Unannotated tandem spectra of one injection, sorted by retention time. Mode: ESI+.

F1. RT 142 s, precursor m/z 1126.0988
strong (>30%): 188.0694 205.0959
medium (5-30%): 146.0612 147.0599 161.0609 189.0779 190.0753 205.1281 206.1027 207.1004 227.0825 239.0928 376.0984 473.2188 615.1544 615.2234 729.3348 733.8350 736.2548 870.1980 891.1393 903.2081 922.0223 923.1448 925.2297 939.0060 983.8369 1008.8530

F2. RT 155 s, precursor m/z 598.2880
strong (>30%): 171.0753 187.1051 189.0840 428.2006 430.1876 513.2363 513.7349
medium (5-30%): 86.0564 145.0945 147.0622 155.0826 181.0558 184.0829 204.0847 254.9716 261.0894 266.1112 276.0571 379.6763 412.2136 428.7047 431.2026 456.7124 512.7880 514.2336 514.7344 577.2419 596.3093

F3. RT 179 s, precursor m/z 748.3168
strong (>30%): 217.1167 218.1209 401.1653 415.1244 504.2145 532.2032
medium (5-30%): 169.0590 186.0759 187.1086 241.1163 300.0995 304.0961 346.1407 355.1519 369.1213 375.1668 403.1668 417.1126 433.1377 434.1360 465.2309 468.2097 486.1953 487.1972 488.1973 533.2050 534.2077 748.3123

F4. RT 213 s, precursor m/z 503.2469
strong (>30%): 229.1537
medium (5-30%): 84.0807 91.0514 110.0682 112.0451 119.0531 136.0719 155.0755 159.0954 173.0918 181.0934 183.1534 189.0818 206.0947 233.1458 240.1360 275.1036 296.8252 302.1483 323.1129 334.0958 346.1344 370.1812 372.1566 421.1052 472.2896 491.2111 503.2453

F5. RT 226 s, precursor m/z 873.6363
strong (>30%): 871.8737 872.1288
medium (5-30%): 507.0828 627.3523 637.1037 651.5952 658.8409 705.4720 711.6947 768.8733 775.3247 843.1038 843.6175 843.7618 843.8713 843.8795 844.1372 844.3452 863.7125 866.8115 867.9122 868.4091 869.3946 870.1213 871.5644 871.8168 871.9811 873.6389

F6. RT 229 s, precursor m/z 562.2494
strong (>30%): 120.0796 143.1155 231.1116 374.1312
medium (5-30%): 91.0496 98.0555 131.0652 132.0999 143.1402 145.0606 148.0403 152.1119 172.0729 173.0970 189.1209 190.1192 223.1064 232.1152 237.0992 240.1343 243.1137 259.1054 270.1542 272.1607 304.1514 311.1345 405.2027 431.1603

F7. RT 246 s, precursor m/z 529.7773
strong (>30%): 229.1502
medium (5-30%): 95.0416 120.0788 147.1105 167.1108 170.1153 187.1320 219.1188 227.1327 257.1282 284.1446 284.3088 355.2156 359.1540 378.1349 390.0258 410.6626 411.1099 415.1138 424.5098 427.7351 427.9324 442.4960 466.9607 471.7625 472.2375 479.2049 508.1903

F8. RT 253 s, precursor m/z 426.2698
strong (>30%): 215.1283
medium (5-30%): 84.0752 93.0674 107.0868 120.0790 128.1007 133.0983 161.1366 166.1536 168.0268 175.1455 200.8884 200.9786 216.1276 229.0661 232.0482 235.1349 238.0703 270.0854 274.9947 289.0071 292.2231 302.1122 304.1847 305.1118 310.9940 313.2135 335.0082

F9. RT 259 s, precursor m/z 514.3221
strong (>30%): 215.1279
medium (5-30%): 84.0734 86.0498 99.0797 120.0790 123.0686 125.0970 129.1062 163.1083 173.1100 189.1118 199.1061 207.1175 214.8933 215.1518 216.1263 218.1459 237.1034 241.1433 259.1572 277.2144 296.9381 297.0786 303.1797 323.1271 389.0333 403.1324 436.2792

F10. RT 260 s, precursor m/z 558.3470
strong (>30%): 215.1275
medium (5-30%): 79.0525 91.0496 97.1007 116.0659 118.0877 124.0742 129.0656 133.0801 184.1694 197.1167 206.7630 207.0804 210.0200 214.0899 216.1288 227.1148 256.1062 259.1519 266.0564 280.0615 301.2079 347.2154 347.2782 350.0583 384.8886 402.7096 452.2167

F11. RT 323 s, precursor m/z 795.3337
strong (>30%): 409.1628 410.1698
medium (5-30%): 105.0661 162.0513 163.0321 176.0675 184.0749 191.0027 242.1454 260.0692 335.1465 412.0859 418.1772 432.0834 463.1969 465.1112 486.8678 524.9183 534.9902 561.3302 571.1215 575.8961 603.0174 638.8914 647.0468 683.3467 694.9888 790.8892

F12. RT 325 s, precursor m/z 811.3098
strong (>30%): 425.1339
medium (5-30%): 176.0622 184.0757 236.1327 334.9063 410.1551 425.2063 426.1410 427.1396 766.3564
weak (<5%): 115.0849 215.1148 323.8170 353.1891 363.4311 406.1352 409.1718 424.1535 424.8989 450.3752 492.1541 536.7893 552.8520 596.8095 627.5266 642.0756 675.1144 701.3861

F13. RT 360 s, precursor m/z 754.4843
strong (>30%): 437.1919 438.1952
medium (5-30%): 115.9588 146.9803 176.0412 184.0740 184.1100 187.1406 301.1768 303.1740 316.2358 337.2424 340.3011 340.9504 356.2968 365.1348 416.2852 438.2688 438.7533 455.2568 499.0534 568.7582 611.5457 613.4990 629.0266 676.8927 692.9310 705.0765

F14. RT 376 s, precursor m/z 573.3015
strong (>30%): 313.2745
medium (5-30%): 98.9800 129.1063 143.1141 155.0014 156.0078 185.0743 191.1815 202.1105 215.1238 225.2166 239.2330 261.0416 262.0479 262.2281 283.2878 302.9839 314.2786 339.1581 352.3420 385.2905 401.2909 426.3717 437.8589 467.2576 494.9191 517.4446 552.3713

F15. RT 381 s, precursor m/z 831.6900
strong (>30%): 184.0705
medium (5-30%): 132.9884 195.2515 205.1057 214.1336 240.2254 251.1613 265.1655 276.1829 278.9051 382.2996 415.2072 421.1379 428.7473 451.0803 487.3156 492.2471 499.2578 580.0684 626.1584 647.6215 648.6206 653.6219 687.6251 689.2263 744.1455 829.6752 831.6912

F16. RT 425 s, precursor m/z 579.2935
strong (>30%): 301.1413
medium (5-30%): 141.0998 155.0137 176.9708 184.0701 231.1015 257.1762 265.2625 291.1877 301.2064 302.1405 303.1549 360.3871 425.3050
weak (<5%): 106.9141 124.0365 166.1665 177.1084 179.0714 188.9889 250.9881 266.0823 296.9588 299.2446 301.0940 342.1702 350.2628 423.1350

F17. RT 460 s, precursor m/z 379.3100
strong (>30%): 379.3104
medium (5-30%): 119.8548 121.0678 150.1007 158.0253 162.1146 171.0863 182.0815 183.0874 184.0683 195.0902 196.0939 199.1454 209.1056 251.1485 265.0617 277.2210 319.3221 338.1884 341.9825 376.8040 377.3599
weak (<5%): 144.0834 163.1514 238.1071 264.2661 296.1610 333.1008

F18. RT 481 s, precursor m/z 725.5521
strong (>30%): 184.0711 666.4830
medium (5-30%): 125.0949 131.0835 138.0539 140.0629 143.0904 146.9794 185.0768 256.1606 265.2693 284.2758 306.2766 361.2760 362.2693 364.2583 436.3795 542.4839 542.5227 544.5507 576.5984 631.5126 661.6257 667.4650 667.5021 668.4979 723.5814 725.5554

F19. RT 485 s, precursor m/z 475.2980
strong (>30%): 251.0457 307.1117 363.1739
medium (5-30%): 84.0790 104.0053 147.1107 148.1161 175.0090 184.2019 186.9505 195.1378 252.0479 252.1675 253.8433 271.1126 281.1174 307.1783 308.1117 311.0191 355.3261 364.1705 387.4242 409.3753 419.2361 435.2840 472.2643 473.3795 473.4184

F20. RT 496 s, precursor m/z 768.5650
strong (>30%): 146.9813 184.0723 627.5326
medium (5-30%): 86.0942 109.1000 120.9623 125.1350 135.1180 147.1155 185.0800 195.0066 198.0420 341.3041 343.3077 459.1550 586.5310 599.5283 602.9500 625.5187 626.5211 628.5366 629.5405 653.5565 707.4938 708.4992 709.5046 768.5570 768.5681

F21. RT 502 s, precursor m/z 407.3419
strong (>30%): 407.3425
medium (5-30%): 182.0830 184.0726
weak (<5%): 93.0677 95.0844 124.9988 149.0217 160.1191 168.0350 183.0889 184.1023 184.1211 185.0772 186.0846 194.9159 195.0927 197.1061 225.9872 226.0420 233.1402 236.2402 262.0418 262.2433 264.2669 265.2670 334.6926 372.0546 390.1210

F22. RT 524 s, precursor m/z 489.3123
strong (>30%): 489.3099
medium (5-30%): 105.0663 124.0854 154.1340 184.0671 206.1920 224.1144 289.0280 296.1684 307.0993 314.1752 314.2774 315.1131 337.7432 363.1704 364.1901 371.0581 388.3207 400.2367 420.1599 423.2705 425.3178 431.2127 443.4465 447.3943 454.0368 487.3161 487.3835

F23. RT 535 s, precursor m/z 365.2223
strong (>30%): 251.0802 252.0850
medium (5-30%): 184.0752 185.0745 223.0840 224.0872 235.0619 235.0849 236.0676 236.0909 238.0716 253.0935 264.2646 350.2006 365.2259
weak (<5%): 86.0905 100.9985 124.9992 132.9587 134.0957 207.0692 208.0780 224.0726 225.0754 237.1007 238.1030 249.0944 282.0079

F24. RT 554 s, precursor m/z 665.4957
strong (>30%): 665.4967
medium (5-30%): 108.0827 124.9969 138.0537 149.1281 163.1387 184.0704 188.1180 193.1211 204.0961 215.1216 237.1663 264.2649 266.2734 280.2627 282.2779 283.2774 311.2993 353.2269 379.2233 409.2550 410.2553 492.8246 502.4885 520.5040 521.5125 607.4870 663.4645

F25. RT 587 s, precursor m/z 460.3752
strong (>30%): 418.3267 460.3741
medium (5-30%): 107.0683 108.0765 130.0407 138.1051 139.0739 184.0883 214.1247 227.1926 246.1459 275.1497 305.2368 312.3029 322.1380 334.1537 367.1772 372.3604 418.2869 419.3264 419.3650 421.1906 421.2274 457.3075 457.3459 457.9411 458.4985
weak (<5%): 310.2373

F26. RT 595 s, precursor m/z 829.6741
strong (>30%): 184.0714
medium (5-30%): 104.1062 185.0741 277.2049 306.9779 687.6257 826.6301
weak (<5%): 146.9724 184.1150 186.0736 221.9620 221.9886 261.2216 264.2633 303.9848 305.1539 305.9755 307.9836 355.0750 589.5050 649.4466 683.4515 685.6328 724.4961 767.2824 810.7697 812.6751 825.6163

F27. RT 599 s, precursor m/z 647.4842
strong (>30%): 184.0718 645.4700 647.4869
medium (5-30%): 81.0679 104.1047 144.0647 155.0090 228.0868 229.1395 239.2377 261.2218 262.2584 264.2664 275.9389 282.2775 313.2745 335.2225 336.2253 366.2568 388.0898 391.2485 465.4080 489.4380 644.4722 644.5048 644.5475 644.6177 645.5345

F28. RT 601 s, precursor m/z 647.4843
strong (>30%): 647.4854
medium (5-30%): 99.0741 123.1153 133.0804 151.1112 165.0108 199.1601 227.1296 238.9491 252.2676 257.2534 262.2555 264.2715 313.3037 333.1962 334.2275 335.2131 352.2495 368.2648 369.2650 372.2351 401.0450 427.3789 489.5266 549.5403 555.8820 644.6118 645.4713

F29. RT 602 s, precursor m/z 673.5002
strong (>30%): 673.5036
medium (5-30%): 109.0982 125.0952 133.0955 146.9758 167.0677 215.1711 265.2602 270.2433 281.2747 291.1581 313.2710 319.2249 333.2073 335.2174 354.2485 391.2618 414.2572 417.3459 481.3936 555.3857 557.3878 634.5098 670.4749 670.6021 671.4821 671.5719 671.6765

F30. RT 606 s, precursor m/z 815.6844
strong (>30%): 184.0719
medium (5-30%): 207.9966 247.2402 252.2680 264.2674 265.2678 282.2711 616.6025 617.6039 627.5298 634.6090 635.6145 796.6564 812.5385
weak (<5%): 146.9822 147.9897 157.0999 185.0750 186.0773 352.3573 370.3662 447.3019 605.6016 628.5339 797.6700 798.6691 811.5936 815.6921

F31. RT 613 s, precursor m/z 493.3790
strong (>30%): 405.3268 433.3163 451.3356
medium (5-30%): 150.0937 169.2068 177.0076 195.1045 207.1064 234.1366 239.1485 253.0387 309.1063 319.7917 336.4183 363.1779 365.1612 365.2151 366.1654 406.2882 406.3290 433.3834 434.3220 452.3345 453.3393 454.3284 455.3223 489.6666 493.3776

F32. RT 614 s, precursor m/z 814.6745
strong (>30%): 184.0726
medium (5-30%): 124.9970 146.9786 185.0777 207.9968 252.2692 264.2676 605.5465 616.5981 617.6021 618.6156 628.5314 634.6146 635.6124 751.5180 752.5273 796.6766 810.6001
weak (<5%): 120.9695 128.1391 184.1013 186.1223 221.1481 512.3160 607.5562 627.5311 629.5374 812.5873

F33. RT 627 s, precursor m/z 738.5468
strong (>30%): 738.5492
medium (5-30%): 85.0937 86.1034 120.9658 146.9780 164.0068 167.9781 184.0723 239.2398 244.1232 313.2737 350.9852 364.1747 377.2245 500.7693 538.4493 552.0818 575.5039 576.5151 577.5151 599.5014 617.4990 641.5146 678.5699 683.5110 697.4709 735.4813 736.5024

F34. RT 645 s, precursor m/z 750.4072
strong (>30%): 184.0728 709.3773 710.3824 711.3865
medium (5-30%): 101.0681 120.9648 141.1568 151.8182 153.0921 164.0109 175.1329 177.1009 207.0953 210.1503 277.2202 308.2842 341.3076 361.2656 362.2773 451.2969 605.5468 606.5544 609.5045 611.6461 631.5637 712.0313 719.4660 748.6212

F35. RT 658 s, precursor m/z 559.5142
strong (>30%): 559.5172
medium (5-30%): 87.0427 132.0544 139.1229 154.0792 162.9988 184.1177 206.0514 260.2514 283.2535 311.2880 322.3373 327.7920 347.2847 353.3081 365.2632 370.3449 405.3337 416.3411 456.9794 488.8382 501.3864 516.4082 519.3486 550.2321 556.2959 557.3612 557.5751

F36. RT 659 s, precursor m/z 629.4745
strong (>30%): 629.4759
medium (5-30%): 93.0675 101.0584 123.1195 133.0862 135.1174 203.1433 210.1152 213.1603 233.2309 251.1331 255.1592 263.1205 317.2096 317.2441 328.2502 335.2451 367.2500 373.2380 488.8792 491.2114 509.4451 517.3678 521.9218 591.0164 598.5500 625.5867 627.6199

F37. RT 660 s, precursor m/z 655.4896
strong (>30%): 655.4904
medium (5-30%): 93.0637 101.0684 121.1030 133.0794 259.1663 262.2250 263.2350 265.2498 297.2743 307.1155 309.2756 317.1983 318.2117 339.2974 341.3436 369.3445 375.2434 416.2289 430.5152 446.6964 457.3549 461.4749 521.5270 527.3218 588.5474 589.4875 653.5037

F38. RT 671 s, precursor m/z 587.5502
strong (>30%): 587.5459
medium (5-30%): 133.0881 139.1050 148.9346 158.9568 166.1594 243.2829 247.2053 249.0684 262.1806 277.2122 281.9118 302.1445 303.2374 311.3003 431.3581 437.2572 446.3615 459.3350 462.1895 544.4778 545.3595 555.5216 572.5687 584.5659 584.6251 585.2429 585.5507

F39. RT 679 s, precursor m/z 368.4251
strong (>30%): 324.3257 368.4267
medium (5-30%): 95.0786 161.0209 162.0501 176.0679 180.1560 185.0664 186.8827 212.1257 213.1083 261.1383 268.3020 292.1659 297.8609 302.3548 308.1129 311.2963 325.3309 366.3862
weak (<5%): 365.7282

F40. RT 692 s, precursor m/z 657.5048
strong (>30%): 657.5046
medium (5-30%): 90.9718 99.1094 105.0702 133.0892 153.1679 154.1017 161.0761 163.1388 279.2307 319.2265 319.2618 320.2393 322.2416 322.3523 339.2920 375.2584 393.8038 441.2551 444.9499 505.0841 530.3841 574.6757 590.5323 594.4327 603.4178 654.5521 654.5978

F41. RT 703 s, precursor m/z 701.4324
strong (>30%): 184.0720 645.3661 646.3719
medium (5-30%): 86.0944 109.0981 125.0018 214.1196 226.9478 247.1208 257.2248 302.0235 315.2760 337.2763 339.2992 354.3382 370.3736 404.2960 504.9383 511.3910 563.4675 603.6199 631.4938 631.6387 633.5366 645.4824 647.3734 680.5873 697.5503

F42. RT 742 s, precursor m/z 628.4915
strong (>30%): 560.5020 561.5060
medium (5-30%): 76.0627 95.0807 137.0960 146.9785 158.9569 162.0520 169.1245 219.2169 238.0805 256.2281 281.3048 292.8363 313.2731 314.2742 341.2969 352.3021 463.2459 503.4345 560.0428 560.7298 562.5098 564.7286 580.4344 628.4858
weak (<5%): 167.1089 400.8782

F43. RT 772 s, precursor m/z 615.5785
strong (>30%): 615.5787
medium (5-30%): 87.9729 99.1175 145.0829 185.1340 197.1116 198.9915 199.1318 216.9209 229.1478 229.9519 245.2241 255.2325 282.2986 293.1657 313.2774 342.3141 357.0708 389.2419 468.3673 519.4729 537.4308 576.5366 597.3257 598.5750 611.5568 612.6043 613.5032

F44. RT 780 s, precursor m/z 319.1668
strong (>30%): 319.1666
medium (5-30%): 90.0415 105.0317 107.0809 110.1053 122.0676 139.0673 150.0890 153.9738 158.0782 164.1131 172.0841 175.0934 184.8691 196.0889 211.1195 213.1121 214.1236 221.1190 222.0968 235.0977 236.1019 237.1149 238.1087 240.1488 278.1433 279.1348 279.1668

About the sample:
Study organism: Homo sapiens
Mass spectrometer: maXis
Preparation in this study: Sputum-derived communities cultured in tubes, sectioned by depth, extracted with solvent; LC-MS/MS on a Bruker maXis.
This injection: material: sputum culture section
Data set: 3D WinCF Tubes
